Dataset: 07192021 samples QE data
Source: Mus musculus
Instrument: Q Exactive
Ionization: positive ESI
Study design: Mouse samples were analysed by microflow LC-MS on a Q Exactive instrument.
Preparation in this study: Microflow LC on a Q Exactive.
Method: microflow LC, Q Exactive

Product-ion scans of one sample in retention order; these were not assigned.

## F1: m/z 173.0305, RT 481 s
{"moz": [99.0034, 122.0194, 132.0038, 150.0145, 173.0308], "rel": [86, 614, 439, 999, 35]}

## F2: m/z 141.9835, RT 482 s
{"moz": [58.0493, 59.8952, 59.9310, 59.9618, 60.0451, 60.0893, 66.0915, 78.0049, 82.0246, 96.0894, 100.9574, 101.0257, 113.1077, 118.9675, 133.8832], "rel": [43, 45, 67, 45, 65, 43, 44, 46, 58, 66, 226, 100, 86, 999, 62]}

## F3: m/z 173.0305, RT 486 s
{"moz": [99.0034, 122.0194, 132.0038, 150.0144, 173.0305], "rel": [87, 564, 428, 999, 35]}

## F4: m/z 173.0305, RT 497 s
{"moz": [99.0035, 104.0087, 122.0194, 132.0038, 150.0145, 173.0306], "rel": [84, 33, 602, 451, 999, 41]}

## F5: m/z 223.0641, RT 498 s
{"moz": [112.9670, 140.9616, 149.0237, 158.9708, 176.9809, 181.9864, 194.9913, 199.9968, 209.0119, 223.0638], "rel": [49, 67, 66, 86, 867, 127, 66, 999, 39, 237]}

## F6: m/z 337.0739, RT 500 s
{"moz": [95.0854, 118.0057, 135.1168, 149.1321, 245.2295, 255.2121, 273.2220, 291.2322, 301.2175, 316.0061, 337.0753], "rel": [58, 45, 79, 54, 60, 69, 54, 126, 133, 43, 999]}

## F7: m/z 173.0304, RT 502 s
{"moz": [99.0034, 122.0194, 132.0037, 150.0144, 173.0304], "rel": [80, 580, 440, 999, 46]}

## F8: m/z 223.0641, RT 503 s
{"moz": [112.9668, 140.9617, 149.0233, 158.9711, 176.9809, 181.9856, 194.9913, 199.9967, 209.0103, 223.0639], "rel": [52, 81, 40, 116, 922, 149, 104, 999, 42, 438]}

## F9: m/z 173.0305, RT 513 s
{"moz": [99.0034, 122.0194, 132.0038, 150.0144, 173.0304], "rel": [83, 597, 431, 999, 50]}

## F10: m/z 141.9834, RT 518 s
{"moz": [59.9307, 60.0449, 77.1103, 100.9571, 101.0255, 118.9676], "rel": [138, 69, 51, 227, 88, 999]}

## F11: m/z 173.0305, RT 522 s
{"moz": [99.0034, 122.0194, 132.0038, 150.0144, 173.0304], "rel": [84, 623, 450, 999, 48]}

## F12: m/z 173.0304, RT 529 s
{"moz": [99.0034, 104.0088, 122.0194, 132.0038, 150.0144, 173.0306], "rel": [101, 37, 603, 438, 999, 52]}

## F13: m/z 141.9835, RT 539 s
{"moz": [59.9308, 100.0392, 100.9569, 110.0597, 113.1075, 118.9675, 126.8739, 141.9838], "rel": [160, 48, 213, 52, 82, 999, 46, 65]}

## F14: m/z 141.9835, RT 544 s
{"moz": [54.9030, 59.9307, 76.9723, 100.9569, 113.1075, 118.9675, 141.9836], "rel": [39, 129, 40, 221, 51, 999, 86]}

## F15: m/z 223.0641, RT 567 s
{"moz": [52.9160, 108.9911, 112.9668, 140.9619, 149.0240, 158.9716, 176.9812, 181.9863, 194.9910, 199.9966, 209.0109, 223.0641], "rel": [48, 58, 141, 161, 280, 163, 717, 79, 52, 999, 70, 244]}

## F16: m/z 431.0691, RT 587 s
{"moz": [73.0473, 91.0576, 93.0369, 344.9765, 415.0374], "rel": [380, 999, 42, 451, 119]}

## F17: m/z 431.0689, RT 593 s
{"moz": [73.0472, 74.9645, 91.0575, 161.1176, 344.9768, 412.2744, 415.0417], "rel": [486, 39, 999, 39, 489, 46, 75]}

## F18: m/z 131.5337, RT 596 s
{"moz": [78.9990, 87.0042, 88.0044, 97.0097, 111.0204, 113.9640, 115.9642, 116.9721], "rel": [30, 32, 999, 507, 116, 40, 446, 39]}

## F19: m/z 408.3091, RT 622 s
{"moz": [57.0706, 81.0187, 94.0264, 108.0422, 122.0584, 136.0736, 150.0898, 164.1055, 178.1213, 192.1359, 206.1529, 220.1679, 221.1754, 222.1139, 236.1633, 250.1787, 266.1737], "rel": [99, 999, 346, 100, 73, 74, 177, 167, 210, 159, 202, 84, 331, 98, 77, 794, 150]}

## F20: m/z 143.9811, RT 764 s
{"moz": [56.9653, 70.0129, 79.0181, 80.0161, 88.0233, 91.0280, 100.0333, 102.9544, 120.9650], "rel": [104, 264, 999, 71, 466, 128, 53, 33, 143]}

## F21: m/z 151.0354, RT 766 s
{"moz": [77.9989, 82.0140, 87.0042, 89.0085, 96.0094, 98.0137, 99.0137, 100.0244, 105.0033, 110.0088, 110.0201, 112.9669, 113.9638, 128.0194, 131.9744, 146.0296, 151.0353], "rel": [159, 56, 999, 52, 93, 278, 77, 194, 89, 91, 157, 157, 847, 447, 240, 37, 32]}

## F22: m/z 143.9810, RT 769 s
{"moz": [56.9653, 70.0130, 79.0181, 80.0161, 88.0233, 91.0280, 100.0333], "rel": [117, 362, 999, 81, 306, 134, 37]}

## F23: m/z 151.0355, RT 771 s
{"moz": [77.9990, 82.0139, 87.0042, 96.0094, 98.0137, 99.0140, 100.0244, 105.0034, 110.0088, 110.0201, 112.9670, 113.9638, 118.0349, 128.0194, 131.9744, 146.0299, 151.0355], "rel": [127, 75, 999, 91, 155, 65, 314, 122, 132, 171, 98, 885, 43, 720, 251, 61, 55]}

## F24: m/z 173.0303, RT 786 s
{"moz": [99.0034, 104.0087, 122.0194, 132.0037, 149.9406, 150.0144, 173.0303], "rel": [94, 32, 595, 439, 34, 999, 37]}

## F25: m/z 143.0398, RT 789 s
{"moz": [56.9653, 61.0078, 70.0130, 79.0181, 88.0233, 120.0237], "rel": [84, 60, 481, 999, 175, 33]}

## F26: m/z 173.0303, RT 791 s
{"moz": [99.0034, 104.0087, 122.0194, 132.0038, 149.9407, 150.0144, 173.0304], "rel": [87, 31, 581, 452, 39, 999, 33]}

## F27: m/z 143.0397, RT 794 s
{"moz": [56.9653, 61.0078, 70.0129, 79.0181, 88.0233, 120.0237], "rel": [81, 41, 406, 999, 250, 55]}

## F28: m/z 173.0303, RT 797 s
{"moz": [99.0034, 104.0087, 122.0194, 132.0038, 149.9406, 150.0144], "rel": [93, 31, 606, 448, 42, 999]}

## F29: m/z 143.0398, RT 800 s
{"moz": [56.9653, 61.0078, 70.0130, 79.0181, 88.0233, 120.0237], "rel": [87, 32, 365, 999, 293, 70]}

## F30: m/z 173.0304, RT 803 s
{"moz": [99.0034, 122.0194, 132.0037, 149.9405, 150.0144], "rel": [76, 578, 415, 43, 999]}

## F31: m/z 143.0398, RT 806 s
{"moz": [56.9653, 70.0129, 79.0181, 88.0232, 120.0237], "rel": [87, 348, 999, 322, 85]}

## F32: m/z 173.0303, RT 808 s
{"moz": [99.0034, 122.0193, 131.9299, 132.0037, 149.9407, 150.0143], "rel": [83, 566, 34, 431, 48, 999]}

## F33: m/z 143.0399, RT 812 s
{"moz": [56.9654, 70.0130, 79.0182, 88.0233, 102.0132, 120.0238], "rel": [91, 297, 999, 356, 31, 136]}

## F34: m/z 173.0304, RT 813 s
{"moz": [99.0034, 122.0194, 131.9298, 132.0038, 149.9407, 150.0144], "rel": [80, 551, 35, 415, 44, 999]}

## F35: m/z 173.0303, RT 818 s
{"moz": [99.0034, 104.0087, 122.0194, 132.0038, 149.9407, 150.0144], "rel": [75, 31, 551, 422, 60, 999]}

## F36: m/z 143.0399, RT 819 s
{"moz": [56.9653, 70.0130, 79.0182, 88.0233, 97.0077, 102.0132, 120.0238], "rel": [86, 300, 999, 378, 32, 37, 180]}

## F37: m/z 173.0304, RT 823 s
{"moz": [99.0034, 122.0194, 131.9301, 132.0038, 149.9407, 150.0144], "rel": [84, 557, 32, 395, 54, 999]}

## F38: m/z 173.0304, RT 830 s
{"moz": [99.0034, 104.0087, 122.0194, 131.9301, 132.0037, 149.9406, 150.0144], "rel": [83, 36, 570, 30, 427, 63, 999]}

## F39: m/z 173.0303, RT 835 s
{"moz": [99.0034, 122.0194, 131.9299, 132.0038, 149.9405, 150.0144], "rel": [78, 578, 36, 420, 56, 999]}

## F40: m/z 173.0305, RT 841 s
{"moz": [99.0034, 122.0194, 131.9297, 132.0037, 149.9408, 150.0143], "rel": [88, 614, 36, 440, 62, 999]}

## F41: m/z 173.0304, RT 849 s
{"moz": [99.0034, 104.0087, 122.0194, 131.9299, 132.0038, 149.9405, 150.0144], "rel": [96, 32, 598, 37, 420, 61, 999]}
